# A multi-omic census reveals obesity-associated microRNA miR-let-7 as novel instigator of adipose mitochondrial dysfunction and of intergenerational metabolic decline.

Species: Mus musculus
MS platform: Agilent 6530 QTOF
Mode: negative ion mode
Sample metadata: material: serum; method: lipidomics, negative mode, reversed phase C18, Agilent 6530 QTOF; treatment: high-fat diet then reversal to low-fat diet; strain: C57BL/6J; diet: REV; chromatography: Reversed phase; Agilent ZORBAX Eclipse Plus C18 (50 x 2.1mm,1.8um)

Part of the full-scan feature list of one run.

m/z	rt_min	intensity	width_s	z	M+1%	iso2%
98.940	9.91	1.5e3	55	-	-	-
146.971	9.91	1.2e3	20	-	-	-
225.997	9.91	1.2e3	16	-	-	-
305.214	9.92	2.7e3	9	-	-	-
447.029	9.92	2.0e3	24	-	-	-
389.027	9.93	1.5e3	42	-	-	-
465.014	9.93	1.2e3	33	-	-	-
253.031	9.94	1.9e3	23	-	-	-
710.023	9.94	1.5e3	69	-	-	-
478.989	9.94	1.3e3	18	-	-	-
775.612	9.94	1.3e3	42	1	72	-
401.129	9.94	1.2e3	5	-	-	-
430.154	9.94	1.1e3	43	-	-	-
225.016	9.94	1.9e3	13	-	-	-
197.962	9.94	1.7e3	75	-	-	-
745.002	9.94	1.2e3	9	-	-	-
155.002	9.95	2.6e3	11	-	-	-
366.997	9.95	1.4e3	4	-	-	-
282.975	9.95	1.3e3	5	-	-	-
529.021	9.95	1.1e3	15	-	-	-
303.001	9.95	1.1e3	36	-	-	-
181.070	9.97	1.3e3	7	-	-	-
553.024	9.97	1.1e3	6	-	-	-
337.227	9.98	1.2e3	15	-	-	-
1079.977	9.98	1.1e3	43	-	-	-
915.016	9.98	1.1e3	6	-	-	-
365.029	9.99	2.0e3	97	-	-	-
181.066	9.99	1.4e3	6	-	-	-
780.739	9.99	1.2e3	10	1	61	-
283.029	9.99	2.9e3	9	-	-	-
520.963	9.99	1.7e3	6	-	-	-
101.001	10.01	2.2e3	12	-	-	-
471.021	10.01	1.2e3	5	-	-	-
276.992	10.02	2.7e3	92	-	-	-
417.040	10.02	1.8e3	3	-	-	-
179.057	10.02	1.7e3	64	-	-	-
219.004	10.02	1.5e3	7	-	-	-
134.046	10.02	1.5e3	46	-	-	-
202.030	10.02	1.3e3	7	-	-	-
469.206	10.02	1.2e3	4	-	-	-
359.001	10.03	2.1e3	6	-	-	-
335.037	10.03	1.8e3	6	-	-	-
482.150	10.03	1.6e3	63	-	-	-
234.975	10.03	1.4e3	19	-	-	-
160.059	10.03	1.2e3	18	-	-	-
826.999	10.04	1.1e3	33	-	-	-
240.978	10.04	1.6e3	44	-	-	-
299.144	10.04	1.5e3	4	-	-	-
423.133	10.04	1.5e3	6	-	-	-
352.209	10.04	1.2e3	7	-	-	-
383.170	10.05	1.5e3	11	-	-	-
240.099	10.05	1.5e3	8	-	-	-
301.005	10.05	1.2e3	6	-	-	-
397.226	10.05	1.2e3	18	-	-	-
340.124	10.06	1.6e3	17	-	-	-
454.116	10.06	1.6e3	39	-	-	-
487.305	10.06	1.3e3	27	-	-	-
356.965	10.06	1.3e3	26	-	-	-
663.013	10.06	1.1e3	9	-	-	-
113.070	10.07	2.6e3	8	-	-	-
1020.893	10.07	1.2e3	7	1	74	-
381.229	10.07	1.2e3	16	-	-	-
155.000	10.08	2.6e3	6	-	-	-
220.998	10.08	1.9e3	31	-	-	-
471.028	10.09	1.4e3	29	-	-	-
390.005	10.09	1.3e3	28	-	-	-
146.973	10.09	1.2e3	11	-	-	-
225.020	10.09	1.9e3	7	-	-	-
792.860	10.09	1.4e3	11	-	-	-
499.167	10.09	1.3e3	26	-	-	-
182.988	10.09	1.2e3	9	-	-	-
341.110	10.10	2.2e3	42	-	-	-
274.964	10.10	1.1e3	9	-	-	-
523.004	10.11	1.4e3	8	-	-	-
529.013	10.11	1.2e3	3	-	-	-
553.024	10.11	1.1e3	27	-	-	-
102.933	10.11	1.1e3	12	-	-	-
283.031	10.12	3.0e3	20	-	-	-
277.186	10.12	1.8e3	4	-	-	-
240.096	10.12	1.7e3	70	-	-	-
745.008	10.12	1.1e3	9	-	-	-
365.030	10.13	2.0e3	7	-	-	-
238.999	10.13	1.4e3	6	-	-	-
301.008	10.13	1.4e3	21	-	-	-
687.006	10.13	1.3e3	37	-	-	-
284.030	10.13	1.1e3	9	-	-	-
731.007	10.13	1.3e3	9	-	-	-
401.132	10.13	1.2e3	2	-	-	-
155.003	10.14	2.8e3	10	-	-	-
1046.908	10.16	1.5e3	8	1	76	-
156.027	10.17	1.2e3	15	-	-	-
581.020	10.17	1.1e3	5	-	-	-
423.135	10.18	1.4e3	8	-	-	-
225.993	10.18	1.3e3	7	-	-	-
365.023	10.18	2.1e3	3	-	-	-
389.290	10.18	1.7e3	35	-	-	-
520.966	10.18	1.7e3	11	-	-	-
520.907	10.18	1.5e3	2	-	-	-
813.008	10.18	1.2e3	49	-	-	-
146.970	10.18	1.2e3	7	-	-	-
234.979	10.18	1.1e3	4	-	-	-
447.024	10.19	2.2e3	8	-	-	-
375.176	10.19	1.5e3	36	-	-	-
302.999	10.21	1.1e3	6	-	-	-
155.005	10.22	3.0e3	5	-	-	-
217.122	10.22	2.5e3	16	-	-	-
130.943	10.22	1.4e3	31	-	-	-
202.029	10.22	1.2e3	8	-	-	-
464.136	10.22	1.2e3	26	-	-	-
195.083	10.22	1.1e3	7	-	-	-
379.088	10.22	1.1e3	7	-	-	-
465.013	10.23	1.4e3	22	-	-	-
949.005	10.23	1.2e3	63	-	-	-
744.996	10.23	1.1e3	10	-	-	-
288.010	10.23	2.1e3	4	-	-	-
454.113	10.23	1.2e3	4	-	-	-
961.029	10.23	1.1e3	10	-	-	-
794.758	10.24	2.0e3	7	1	53	-
225.017	10.24	1.7e3	3	-	-	-
955.024	10.24	1.4e3	53	-	-	-
352.212	10.24	1.3e3	32	-	-	-
463.189	10.24	1.1e3	14	-	-	-
383.173	10.25	1.5e3	39	-	-	-
269.244	10.25	1.1e3	12	-	-	-
171.135	10.25	1.1e3	10	-	-	-
449.002	10.26	2.4e3	44	-	-	-
531.001	10.26	2.0e3	148	-	-	-
423.129	10.26	1.4e3	8	-	-	-
838.784	10.27	1.2e3	9	1	61	-
397.229	10.27	1.1e3	7	-	-	-
288.015	10.28	2.0e3	2	-	-	-
159.110	10.28	1.1e3	3	-	-	-
892.827	10.28	1.5e3	9	1	77	-
202.031	10.28	1.3e3	5	-	-	-
826.993	10.28	1.2e3	3	-	-	-
238.997	10.30	1.6e3	9	-	-	-
225.993	10.30	1.5e3	4	-	-	-
401.135	10.31	1.3e3	20	-	-	-
374.021	10.31	1.1e3	3	-	-	-
356.961	10.31	1.1e3	3	-	-	-
611.018	10.32	1.4e3	18	-	-	-
663.026	10.32	1.3e3	5	-	-	-
389.027	10.33	1.6e3	19	-	-	-
520.906	10.33	1.3e3	4	-	-	-
523.000	10.33	1.7e3	18	-	-	-
403.119	10.33	1.3e3	21	-	-	-
138.020	10.33	1.2e3	51	-	-	-
367.013	10.33	1.2e3	4	-	-	-
467.002	10.33	1.1e3	3	-	-	-
220.999	10.34	1.8e3	10	-	-	-
181.069	10.34	1.5e3	9	-	-	-
581.021	10.34	1.1e3	4	-	-	-
146.970	10.34	1.1e3	6	-	-	-
299.143	10.35	1.5e3	8	-	-	-
415.305	10.35	1.3e3	59	-	-	-
182.988	10.35	1.2e3	8	-	-	-
335.033	10.36	2.5e3	117	-	-	-
174.002	10.36	1.7e3	107	-	-	-
234.975	10.36	1.4e3	48	-	-	-
487.308	10.36	1.2e3	4	-	-	-
520.959	10.37	1.7e3	8	-	-	-
240.099	10.37	1.5e3	5	-	-	-
340.124	10.37	1.4e3	12	-	-	-
302.997	10.37	1.2e3	11	-	-	-
283.034	10.37	2.6e3	2	-	-	-
387.188	10.37	2.0e3	6	-	-	-
687.003	10.37	1.4e3	42	-	-	-
337.231	10.37	1.2e3	18	-	-	-
499.032	10.38	1.7e3	14	-	-	-
622.004	10.38	1.3e3	95	-	-	-
288.016	10.39	2.1e3	10	-	-	-
364.976	10.39	1.8e3	60	-	-	-
482.150	10.39	1.7e3	98	-	-	-
301.009	10.39	1.4e3	20	-	-	-
375.181	10.39	1.1e3	5	-	-	-
382.131	10.39	1.1e3	24	-	-	-
238.997	10.40	1.7e3	16	-	-	-
454.118	10.40	1.3e3	13	-	-	-
745.015	10.41	1.1e3	4	-	-	-
297.082	10.42	1.7e3	52	-	-	-
440.998	10.42	1.9e3	24	-	-	-
274.962	10.42	1.1e3	25	-	-	-
520.968	10.43	1.6e3	3	-	-	-
301.005	10.43	1.4e3	6	-	-	-
469.204	10.43	1.2e3	10	-	-	-
383.170	10.44	1.4e3	7	-	-	-
511.016	10.44	1.2e3	17	-	-	-
467.304	10.44	1.2e3	79	-	-	-
1175.771	10.45	1.7e3	7	-	-	-
311.166	10.45	1.4e3	29	-	-	-
554.009	10.45	1.1e3	10	-	-	-
466.308	10.46	1.4e3	56	-	-	-
423.129	10.46	1.4e3	8	-	-	-
128.034	10.46	1.1e3	39	-	-	-
529.024	10.47	1.3e3	4	-	-	-
159.112	10.47	1.2e3	8	-	-	-
454.118	10.47	1.2e3	63	-	-	-
396.985	10.47	1.2e3	26	-	-	-
440.998	10.47	2.0e3	52	-	-	-
421.156	10.47	1.6e3	25	-	-	-
241.215	10.47	1.1e3	5	-	-	-
212.099	10.47	1.1e3	9	-	-	-
358.997	10.48	2.5e3	139	-	-	-
447.029	10.48	2.3e3	21	-	-	-
441.001	10.48	1.7e3	7	-	-	-
422.995	10.48	1.3e3	37	-	-	-
859.007	10.49	1.2e3	77	-	-	-
580.395	10.49	1.2e3	40	1	61	-
138.023	10.49	1.1e3	3	-	-	-
389.032	10.50	1.8e3	5	-	-	-
520.965	10.50	1.7e3	7	-	-	-
202.030	10.50	1.4e3	2	-	-	-
686.996	10.50	1.3e3	4	-	-	-
906.848	10.50	1.3e3	12	-	-	-
182.991	10.50	1.1e3	5	-	-	-
421.161	10.52	1.3e3	5	-	-	-
101.001	10.52	2.2e3	11	-	-	-
382.128	10.52	1.2e3	9	-	-	-
932.867	10.52	1.2e3	5	-	-	-
155.000	10.53	2.7e3	4	-	-	-
225.021	10.53	2.0e3	22	-	-	-
155.029	10.53	1.5e3	5	-	-	-
219.005	10.53	1.5e3	3	-	-	-
489.282	10.53	1.4e3	40	-	-	-
745.002	10.53	1.1e3	11	-	-	-
493.020	10.53	1.1e3	35	-	-	-
282.974	10.54	1.2e3	2	-	-	-
138.020	10.54	1.1e3	15	-	-	-
356.963	10.55	1.4e3	5	-	-	-
156.027	10.55	1.1e3	12	-	-	-
288.014	10.57	2.4e3	10	-	-	-
341.109	10.57	2.2e3	15	-	-	-
471.026	10.57	1.4e3	22	-	-	-
397.226	10.57	1.2e3	25	-	-	-
352.209	10.57	1.2e3	6	-	-	-
657.016	10.57	1.2e3	38	-	-	-
409.306	10.58	1.5e3	4	-	-	-
483.135	10.58	1.2e3	7	-	-	-
363.247	10.58	1.1e3	13	-	-	-
233.031	10.59	1.2e3	14	-	-	-
225.997	10.59	1.2e3	25	-	-	-
511.020	10.59	1.1e3	12	-	-	-
233.030	10.60	1.7e3	17	-	-	-
792.861	10.60	1.2e3	29	-	-	-
198.978	10.61	1.5e3	5	-	-	-
489.281	10.61	1.3e3	5	-	-	-
401.136	10.61	1.2e3	15	-	-	-
499.169	10.61	1.1e3	16	-	-	-
241.091	10.62	1.1e3	4	-	-	-
253.032	10.62	2.0e3	55	-	-	-
202.029	10.62	1.4e3	10	-	-	-
766.981	10.63	1.4e3	85	-	-	-
160.060	10.63	1.2e3	25	-	-	-
340.124	10.64	1.6e3	87	-	-	-
776.613	10.65	2.3e3	17	1	53	-
958.971	10.65	1.3e3	76	-	-	-
269.245	10.65	1.1e3	4	-	-	-
150.999	10.66	1.4e3	21	-	-	-
822.791	10.66	1.2e3	8	1	67	-
775.611	10.67	3.2e3	20	-	-	-
920.866	10.67	2.0e3	10	1	57	-
219.003	10.67	1.9e3	9	-	-	-
240.097	10.67	1.6e3	16	-	-	-
520.970	10.68	2.0e3	4	-	-	-
375.179	10.68	1.3e3	3	-	-	-
155.027	10.69	1.6e3	5	-	-	-
356.968	10.69	1.2e3	8	-	-	-
159.076	10.70	2.3e3	41	-	-	-
311.167	10.70	1.4e3	8	-	-	-
611.019	10.70	1.2e3	4	-	-	-
242.068	10.70	1.1e3	4	-	-	-
387.241	10.71	1.3e3	5	-	-	-
464.134	10.71	1.1e3	21	-	-	-
732.993	10.71	1.1e3	31	-	-	-
695.007	10.71	2.0e3	310	-	-	-
179.056	10.71	1.7e3	3	-	-	-
299.143	10.71	1.5e3	4	-	-	-
520.965	10.72	1.7e3	8	-	-	-
282.251	10.72	1.6e3	27	-	-	-
423.134	10.72	1.4e3	13	-	-	-
181.070	10.72	1.4e3	5	-	-	-
471.033	10.72	1.4e3	5	-	-	-
240.100	10.72	1.3e3	3	-	-	-
160.056	10.72	1.3e3	4	-	-	-
489.289	10.72	1.2e3	7	-	-	-
382.135	10.73	1.2e3	9	-	-	-
151.002	10.73	1.1e3	4	-	-	-
403.116	10.74	1.3e3	16	-	-	-
325.183	10.74	1.2e3	93	-	-	-
381.228	10.74	1.2e3	12	-	-	-
319.227	10.74	1.2e3	4	-	-	-
113.071	10.75	2.5e3	13	-	-	-
581.026	10.75	1.4e3	7	-	-	-
202.033	10.75	1.3e3	4	-	-	-
581.035	10.76	1.5e3	14	-	-	-
605.003	10.76	1.6e3	116	-	-	-
195.084	10.76	1.3e3	3	-	-	-
455.108	10.76	1.1e3	4	-	-	-
465.015	10.77	1.3e3	16	-	-	-
192.959	10.77	1.3e3	49	-	-	-
203.103	10.77	1.1e3	5	-	-	-
367.005	10.78	1.2e3	7	-	-	-
219.004	10.79	1.5e3	7	-	-	-
961.041	10.79	1.1e3	18	-	-	-
447.027	10.80	2.4e3	28	-	-	-
390.005	10.80	1.5e3	5	-	-	-
478.990	10.81	1.5e3	55	-	-	-
635.019	10.81	1.3e3	5	-	-	-
356.965	10.81	1.5e3	26	-	-	-
745.007	10.81	1.4e3	22	-	-	-
146.970	10.81	1.1e3	21	-	-	-
449.002	10.82	2.2e3	26	-	-	-
523.001	10.82	1.6e3	23	-	-	-
181.069	10.82	1.3e3	4	-	-	-
282.253	10.82	1.3e3	3	-	-	-
401.133	10.82	1.1e3	5	-	-	-
100.998	10.83	2.3e3	16	-	-	-
489.287	10.83	1.4e3	4	-	-	-
934.881	10.83	1.2e3	12	-	-	-
551.215	10.83	1.1e3	12	-	-	-
288.016	10.84	2.3e3	11	-	-	-
482.153	10.85	1.4e3	4	-	-	-
197.963	10.85	1.2e3	35	-	-	-
373.199	10.85	1.2e3	25	-	-	-
102.935	10.85	1.1e3	13	-	-	-
375.179	10.86	1.5e3	19	-	-	-
423.132	10.86	1.5e3	10	-	-	-
859.009	10.86	1.2e3	48	-	-	-
101.017	10.86	1.7e3	7	-	-	-
239.000	10.86	1.5e3	5	-	-	-
182.987	10.86	1.2e3	4	-	-	-
706.982	10.86	1.1e3	14	-	-	-
389.027	10.87	2.0e3	25	-	-	-
553.028	10.87	1.4e3	43	-	-	-
225.024	10.88	1.5e3	3	-	-	-
1037.008	10.88	1.4e3	80	-	-	-
687.010	10.88	1.3e3	6	-	-	-
367.001	10.89	1.4e3	4	-	-	-
397.224	10.89	1.2e3	11	-	-	-
769.000	10.89	1.2e3	39	-	-	-
155.028	10.90	1.8e3	11	-	-	-
401.137	10.90	1.3e3	12	-	-	-
181.072	10.90	1.2e3	4	-	-	-
297.082	10.91	1.9e3	50	-	-	-
554.011	10.91	1.1e3	25	-	-	-
238.997	10.91	1.9e3	3	-	-	-
225.994	10.91	1.3e3	24	-	-	-
531.000	10.92	1.9e3	6	-	-	-
225.019	10.92	1.7e3	4	-	-	-
611.017	10.92	1.2e3	12	-	-	-
396.986	10.92	1.1e3	17	-	-	-
663.021	10.93	1.2e3	9	-	-	-
948.997	10.93	1.2e3	20	-	-	-
504.131	10.93	1.1e3	58	-	-	-
422.994	10.93	1.1e3	7	-	-	-
374.020	10.94	1.1e3	16	-	-	-
311.167	10.95	2.0e3	15	-	-	-
464.135	10.95	1.2e3	5	-	-	-
240.978	10.95	1.6e3	13	-	-	-
961.042	10.95	1.3e3	5	-	-	-
307.999	10.95	1.3e3	23	-	-	-
195.083	10.95	1.1e3	6	-	-	-
274.962	10.95	1.1e3	8	-	-	-
146.971	10.96	1.4e3	10	-	-	-
181.070	10.96	1.3e3	6	-	-	-
605.002	10.97	1.4e3	13	-	-	-
766.988	10.97	1.3e3	7	-	-	-
102.935	10.99	1.2e3	3	-	-	-
225.025	11.00	1.9e3	10	-	-	-
356.964	11.00	1.5e3	6	-	-	-
299.148	11.00	1.5e3	3	-	-	-
401.131	11.00	1.3e3	3	-	-	-
367.013	11.00	1.2e3	2	-	-	-
464.138	11.00	1.1e3	3	-	-	-
225.997	11.00	1.1e3	5	-	-	-
390.002	11.01	1.9e3	68	-	-	-
949.898	11.01	1.2e3	5	-	-	-
693.008	11.01	1.1e3	5	-	-	-
560.992	11.02	1.5e3	75	-	-	-
299.142	11.02	1.5e3	6	-	-	-
965.988	11.03	1.1e3	18	-	-	-
948.898	11.04	1.3e3	5	-	-	-
499.036	11.05	1.9e3	46	-	-	-
233.030	11.05	1.1e3	29	-	-	-
974.929	11.05	1.1e3	10	-	-	-
238.998	11.05	1.3e3	5	-	-	-
219.003	11.05	1.3e3	4	-	-	-
422.131	11.07	3.1e3	57	-	-	-
523.001	11.07	1.7e3	45	-	-	-
307.998	11.07	1.4e3	4	-	-	-
793.001	11.07	1.1e3	42	-	-	-
285.020	11.08	1.1e3	4	-	-	-
447.021	11.09	2.4e3	5	1	35	-
961.035	11.09	1.3e3	9	-	-	-
274.962	11.09	1.3e3	14	-	-	-
219.008	11.10	1.6e3	21	-	-	-
529.016	11.10	1.5e3	13	-	-	-
102.933	11.10	1.2e3	12	-	-	-
430.154	11.10	1.1e3	14	-	-	-
159.077	11.10	2.4e3	4	-	-	-
